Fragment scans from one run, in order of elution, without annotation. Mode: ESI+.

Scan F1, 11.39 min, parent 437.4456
59.0629 = 7
88.1151 = 100
89.1147 = 5
102.1316 = 11
135.1194 = 2
149.0276 = 13
155.0046 = 13
164.1574 = 4
251.1008 = 6
262.1566 = 11
265.2472 = 17
339.2724 = 10
339.2893 = 50
350.2223 = 31
350.3392 = 19
377.2101 = 24
391.2828 = 3
419.2561 = 7
420.2813 = 4
420.3507 = 11
437.4472 = 79

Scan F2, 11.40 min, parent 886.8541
184.0735 = 44
587.5037 = 4
587.5750 = 35
589.5911 = 57
601.5206 = 3
613.5746 = 2
615.6024 = 3
854.8085 = 3
869.8360 = 5
886.8544 = 100

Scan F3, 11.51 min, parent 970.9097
88.1131 = 3
601.5184 = 19
643.6019 = 2
671.6334 = 68
673.6491 = 100
953.8907 = 28

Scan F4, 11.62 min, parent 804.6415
413.2666 = 17
414.2708 = 18
689.6432 = 100
787.6200 = 3
804.6442 = 32

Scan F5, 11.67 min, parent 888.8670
184.0740 = 9
185.0777 = 2
265.2538 = 1
533.5320 = 6
545.5294 = 1
547.5402 = 3
561.5560 = 4
575.5038 = 5
575.5804 = 1
587.5825 = 2
589.5197 = 19
589.5904 = 47
590.5178 = 1
591.5338 = 8
591.6065 = 11
601.5214 = 6
603.5321 = 8
603.6082 = 3
615.5379 = 3
615.6094 = 4
617.5494 = 2
617.6232 = 36
689.6501 = 3
703.6593 = 13
768.5275 = 1
801.5505 = 3
830.6526 = 2
871.7659 = 3
871.8219 = 1
871.8549 = 4
881.8687 = 1
888.8725 = 100

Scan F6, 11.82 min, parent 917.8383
59.0634 = 3
88.1131 = 1
184.0731 = 1
602.5290 = 1
603.5322 = 1
604.5359 = 2
606.5571 = 1
613.8929 = 1
617.5548 = 2
618.5540 = 4
620.5652 = 1
652.6046 = 1
689.6424 = 3
734.6174 = 1
774.5422 = 1
776.5944 = 3
786.6033 = 1
816.6476 = 4
822.4788 = 2
830.5804 = 4
830.6606 = 5
832.5765 = 1
832.6087 = 1
832.6614 = 7
835.6669 = 19
852.5228 = 1
854.5665 = 2
857.7026 = 1
858.6058 = 1
858.6981 = 1
859.6978 = 8
864.5624 = 1
882.5722 = 1
900.8164 = 1
917.8275 = 100

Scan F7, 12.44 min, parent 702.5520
155.0103 = 2
247.2421 = 1
265.2526 = 4
266.2847 = 2
279.2695 = 1
311.2583 = 3
313.2742 = 10
339.2900 = 34
364.2617 = 15
390.2792 = 6
392.2909 = 1
419.2562 = 10
462.2996 = 2
561.5251 = 11
587.5444 = 1
604.5417 = 2
684.5214 = 1
685.4077 = 1
685.5135 = 2
702.5430 = 100

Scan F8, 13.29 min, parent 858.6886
184.0735 = 11
673.6136 = 2
717.6755 = 1
773.5278 = 3
793.5492 = 1
798.5382 = 2
858.6938 = 100

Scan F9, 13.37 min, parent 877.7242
575.5052 = 4
576.5037 = 8
577.5185 = 53
578.5218 = 100
579.5309 = 3
580.5367 = 4
597.4883 = 3
603.5336 = 30
604.5372 = 61
606.5493 = 4
692.6539 = 7
790.6295 = 2
860.7739 = 5
874.9485 = 2

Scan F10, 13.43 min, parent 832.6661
184.0724 = 1
647.5920 = 2
659.6000 = 1
691.6462 = 2
717.6724 = 9
745.4736 = 3
747.4953 = 2
769.4726 = 1
769.5164 = 1
772.5062 = 1
774.5389 = 2
832.6622 = 100

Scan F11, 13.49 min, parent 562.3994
84.0826 = 1
88.1133 = 20
102.1291 = 3
233.9831 = 1
267.1074 = 1
282.9166 = 1
359.1779 = 2
392.2402 = 1
401.1910 = 1
413.2628 = 2
415.1164 = 1
449.3738 = 1
465.3773 = 2
475.2651 = 5
475.3147 = 1
477.2306 = 1
482.4107 = 3
501.9518 = 1
502.0890 = 3
502.1637 = 1
502.2102 = 4
502.2412 = 1
502.2871 = 2
502.8123 = 1
504.1977 = 5
518.1403 = 1
527.3718 = 1
527.4082 = 1
527.9163 = 2
545.2308 = 2
545.2885 = 1
545.5521 = 1
562.4009 = 100

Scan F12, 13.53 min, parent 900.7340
184.0739 = 20
599.5039 = 2
601.5191 = 100
602.5224 = 3
603.5339 = 47
715.6584 = 5
883.7747 = 13

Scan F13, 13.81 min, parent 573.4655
59.0630 = 15
88.1131 = 2
182.1647 = 1
356.2806 = 1
413.2703 = 1
415.2652 = 1
415.2773 = 1
453.1826 = 3
455.2214 = 1
513.1848 = 1
573.4660 = 100

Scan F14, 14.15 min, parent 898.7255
184.0728 = 20
599.5031 = 74
601.5182 = 100
603.5348 = 9
713.6459 = 14
782.5642 = 5
881.5983 = 4
881.7596 = 36

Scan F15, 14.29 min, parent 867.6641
146.9823 = 1
580.5380 = 1
599.4980 = 2
662.6141 = 1
682.5867 = 2
684.5998 = 5
723.4933 = 5
782.5671 = 32
807.6054 = 1
808.5922 = 8
867.6677 = 100

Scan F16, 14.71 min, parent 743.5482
269.2296 = 2
287.2367 = 2
288.2343 = 3
341.3055 = 8
342.3109 = 6
421.2689 = 4
602.5210 = 7
627.5364 = 2
628.5372 = 100
645.4846 = 4
683.4039 = 5
685.4408 = 2
708.5151 = 3
726.5161 = 20
743.5466 = 94

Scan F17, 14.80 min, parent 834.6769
184.0736 = 2
563.5098 = 1
575.5083 = 1
606.5539 = 1
649.5196 = 2
651.5845 = 1
661.6073 = 2
719.6768 = 1
747.4929 = 12
747.6079 = 1
749.5074 = 1
771.5061 = 1
774.5305 = 2
775.5798 = 2
834.6758 = 100

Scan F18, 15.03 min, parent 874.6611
184.0729 = 12
185.0761 = 3
575.5016 = 64
577.5181 = 31
601.5184 = 38
603.5347 = 17
689.6432 = 100
857.7555 = 7

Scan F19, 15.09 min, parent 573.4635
59.0632 = 16
88.1137 = 1
182.1879 = 1
413.2622 = 1
415.2741 = 4
453.1754 = 2
513.1960 = 2
513.2200 = 2
556.4308 = 1
573.4653 = 100

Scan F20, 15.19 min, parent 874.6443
184.0730 = 11
185.0764 = 3
575.5026 = 73
576.5081 = 2
577.5189 = 35
601.5189 = 44
603.5340 = 22
689.6415 = 100
857.7589 = 9
874.6484 = 50

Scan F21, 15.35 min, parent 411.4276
59.0641 = 4
84.0830 = 3
88.1135 = 100
102.1292 = 16
132.1385 = 12
149.0297 = 5
150.0273 = 4
151.0286 = 9
175.0159 = 3
261.1336 = 3
263.0599 = 4
307.0587 = 2
310.1779 = 12
310.2090 = 5
313.2730 = 2
322.3157 = 2
323.3148 = 18
324.1900 = 6
324.3282 = 14
329.2460 = 17
351.1348 = 3
351.1696 = 4
351.1908 = 2
352.3542 = 3
355.2028 = 4
394.1985 = 6
394.2439 = 3
394.2990 = 26
394.3905 = 5

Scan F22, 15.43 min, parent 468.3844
88.1134 = 6
89.0613 = 4
102.1290 = 3
133.0854 = 7
177.1122 = 4
239.1489 = 1
283.1761 = 41
380.3889 = 8
381.2205 = 3
381.2460 = 2
397.4123 = 1
408.0507 = 1
415.3232 = 2
433.3159 = 1
451.3635 = 13
451.4617 = 6
468.3891 = 100

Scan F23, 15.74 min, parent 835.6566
184.0758 = 1
652.5999 = 8
662.6184 = 1
748.4937 = 3
772.5219 = 3
775.5371 = 1
776.5934 = 14
835.6663 = 100

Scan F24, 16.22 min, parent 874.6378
184.0730 = 11
185.0773 = 2
575.5023 = 54
576.5023 = 2
577.5183 = 30
601.5179 = 36
603.5349 = 17
689.6425 = 100
857.7605 = 8

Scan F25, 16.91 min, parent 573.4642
59.0632 = 20
88.1138 = 3
89.0576 = 1
102.1228 = 1
103.1273 = 1
182.1911 = 1
261.1168 = 2
299.2520 = 1
329.1621 = 1
356.2871 = 3
384.3249 = 2
412.3615 = 3
413.2597 = 1
413.2784 = 2
414.2775 = 1
415.2603 = 3
415.2836 = 1
453.1598 = 2
453.1860 = 6
453.2161 = 1
489.2719 = 1
513.1757 = 7
513.2431 = 7
529.2005 = 2
556.4269 = 2
573.4672 = 100

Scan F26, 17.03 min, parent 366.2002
88.1133 = 51
201.0470 = 13
279.0936 = 100
282.1824 = 2
366.2007 = 33

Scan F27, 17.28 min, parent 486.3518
59.0634 = 2
88.1134 = 25
102.1286 = 3
132.1403 = 1
321.2067 = 4
357.1531 = 1
365.9381 = 1
399.2498 = 2
399.2666 = 1
426.0506 = 1
451.3474 = 1
469.4446 = 1
486.3555 = 100

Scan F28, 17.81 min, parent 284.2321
73.0309 = 3
84.0822 = 5
86.0984 = 2
88.1135 = 100
89.0610 = 4
98.9824 = 3
102.1287 = 2
102.9678 = 4
114.9609 = 8
127.0870 = 3
133.0887 = 6
141.0642 = 2
141.1045 = 3
143.1539 = 4
155.0832 = 3
156.1034 = 3
163.0228 = 3
197.1270 = 8
197.1459 = 3
198.1585 = 2
199.1432 = 2
199.1819 = 14
201.1613 = 10
224.1390 = 2
224.1766 = 4
225.0872 = 2
225.1215 = 8
239.1483 = 30
242.1514 = 8
242.1773 = 3
249.1821 = 5
266.1848 = 6
267.1444 = 35
267.1994 = 7
267.2306 = 16
284.2322 = 92

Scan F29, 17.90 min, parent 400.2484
74.0986 = 3
88.0763 = 3
88.1134 = 100
100.1117 = 2
102.1285 = 2
121.0635 = 3
165.0915 = 4
271.1544 = 32
383.2783 = 29
400.2505 = 66

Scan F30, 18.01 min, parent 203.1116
82.9994 = 100
83.9989 = 3
101.0088 = 82
101.9525 = 4
102.0949 = 4
119.0191 = 3
123.0802 = 2
125.0254 = 6
142.9791 = 3
143.0207 = 21
143.0555 = 88
144.0604 = 3
151.0783 = 3
157.0692 = 3
161.0677 = 7
161.9669 = 3
168.1151 = 2
173.1111 = 3
185.0808 = 2
186.0885 = 2
186.1044 = 2
203.1130 = 36

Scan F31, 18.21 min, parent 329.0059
59.0626 = 2
80.9758 = 4
88.1137 = 8
98.9850 = 100
102.1283 = 5
174.9922 = 37
176.9891 = 21
251.0020 = 19
252.9974 = 40
270.1451 = 6
294.2152 = 3
312.1617 = 2
312.1866 = 3
329.0050 = 91

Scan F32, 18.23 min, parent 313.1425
88.1092 = 2
91.0554 = 61
121.0311 = 4
149.0240 = 100
183.1182 = 3
184.1028 = 3
205.0845 = 22
228.9131 = 3
239.0720 = 4

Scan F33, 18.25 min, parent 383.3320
81.0728 = 2
88.1145 = 3
112.9256 = 2
130.9342 = 11
154.9384 = 2
157.0623 = 1
157.1025 = 2
158.9571 = 1
172.9801 = 7
174.9217 = 3
180.9796 = 3
190.9901 = 2
200.9736 = 1
202.9756 = 4
211.1489 = 1
216.9712 = 3
218.9155 = 3
218.9514 = 6
234.9799 = 5
240.9927 = 2
256.9683 = 4
256.9923 = 1
260.9651 = 3
262.9095 = 1
262.9580 = 2
278.9738 = 4
296.9551 = 1
322.9644 = 2
322.9922 = 18
323.0854 = 1
324.1897 = 1
325.2743 = 1
339.0042 = 7
365.1823 = 3
366.1755 = 2
383.3311 = 100

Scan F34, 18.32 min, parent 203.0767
82.9998 = 100
84.0004 = 3
101.0094 = 75
101.9502 = 3
101.9738 = 7
102.0908 = 5
102.9472 = 3
111.0047 = 2
119.0259 = 3
123.0820 = 3
125.0261 = 5
143.0176 = 18
143.0556 = 89
144.0688 = 2
151.0845 = 3
161.0630 = 5
161.0942 = 2
161.9682 = 4
173.1145 = 3
186.0853 = 2
186.1090 = 2

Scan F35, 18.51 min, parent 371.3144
57.0736 = 9
59.0636 = 100
59.0897 = 5
83.0519 = 7
84.0816 = 6
88.1139 = 38
89.1154 = 3
101.0628 = 6
102.1257 = 3
102.1330 = 3
111.0435 = 5
129.0560 = 41
147.0660 = 10
158.1135 = 6
163.9630 = 6
200.1452 = 7
205.1005 = 5
208.1712 = 7
210.0336 = 5
224.1236 = 7
241.1698 = 23
250.9284 = 5
254.1324 = 8
265.0736 = 24
267.0039 = 24
270.1323 = 5
271.9359 = 8
311.0547 = 6
311.1200 = 20
312.1848 = 16
312.9919 = 6
353.2740 = 12
354.1718 = 17
354.3625 = 21
355.0683 = 3
371.3120 = 88

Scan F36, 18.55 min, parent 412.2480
55.0555 = 3
83.0878 = 3
88.1135 = 22
100.1132 = 60
102.1306 = 2
208.1795 = 1
325.2858 = 21
395.2318 = 2
395.3847 = 1
412.2505 = 100

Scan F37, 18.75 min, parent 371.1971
59.0634 = 49
88.1128 = 19
100.1140 = 2
102.1303 = 4
111.0478 = 3
129.0548 = 22
147.0648 = 3
241.1796 = 2
259.1932 = 5
266.9634 = 3
266.9934 = 3
268.2610 = 3
292.8729 = 3
292.8879 = 6
308.9622 = 4
310.8861 = 14
310.9762 = 3
311.0160 = 7
311.1566 = 2
354.1950 = 4
354.2362 = 3
354.3411 = 2
371.1987 = 100

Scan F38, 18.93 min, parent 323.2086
84.0813 = 5
88.1135 = 5
98.9771 = 30
99.0130 = 5
104.9930 = 10
127.0897 = 3
130.9350 = 10
138.0271 = 3
157.0585 = 5
158.9617 = 5
158.9970 = 15
159.0326 = 27
159.0715 = 9
180.0778 = 9
180.9835 = 5
202.9689 = 13
203.0303 = 5
203.0559 = 4
218.9407 = 6
219.0200 = 9
219.0517 = 7
219.0905 = 8
219.1272 = 6
222.1271 = 8
222.1507 = 3
240.1286 = 11
240.1659 = 14
240.2062 = 7
240.9952 = 3
256.9644 = 27
262.9807 = 91
263.0348 = 11
281.1537 = 4
281.1956 = 14
304.9077 = 4
323.2072 = 100

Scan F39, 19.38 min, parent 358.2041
88.1132 = 4
98.9757 = 5
152.0636 = 2
214.9532 = 2
229.0415 = 4
256.9650 = 100
274.9749 = 3
297.9891 = 5
341.0938 = 90
358.2039 = 11

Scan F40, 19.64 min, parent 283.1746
84.0858 = 4
85.0437 = 4
88.1115 = 10
96.9494 = 4
98.9795 = 3
102.9688 = 100
112.0517 = 4
114.9614 = 76
127.0890 = 7
139.0864 = 4
152.9115 = 3
155.0846 = 3
162.9896 = 66
163.0252 = 62
165.0033 = 4
171.0241 = 26
180.9800 = 7
181.0977 = 4
181.9792 = 3
182.0869 = 6
196.1443 = 23
198.1639 = 4
200.1436 = 3
223.0117 = 16
223.0468 = 25
223.0805 = 9
223.0970 = 6
223.1118 = 7
224.1002 = 3
227.0861 = 12
241.1302 = 7
241.1543 = 17
265.1539 = 4
265.1872 = 3
265.2151 = 8
266.1868 = 4

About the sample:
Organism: Mus musculus
Genotype: db/m
Enos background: +/+
Health: control
Material: sciatic nerve
Data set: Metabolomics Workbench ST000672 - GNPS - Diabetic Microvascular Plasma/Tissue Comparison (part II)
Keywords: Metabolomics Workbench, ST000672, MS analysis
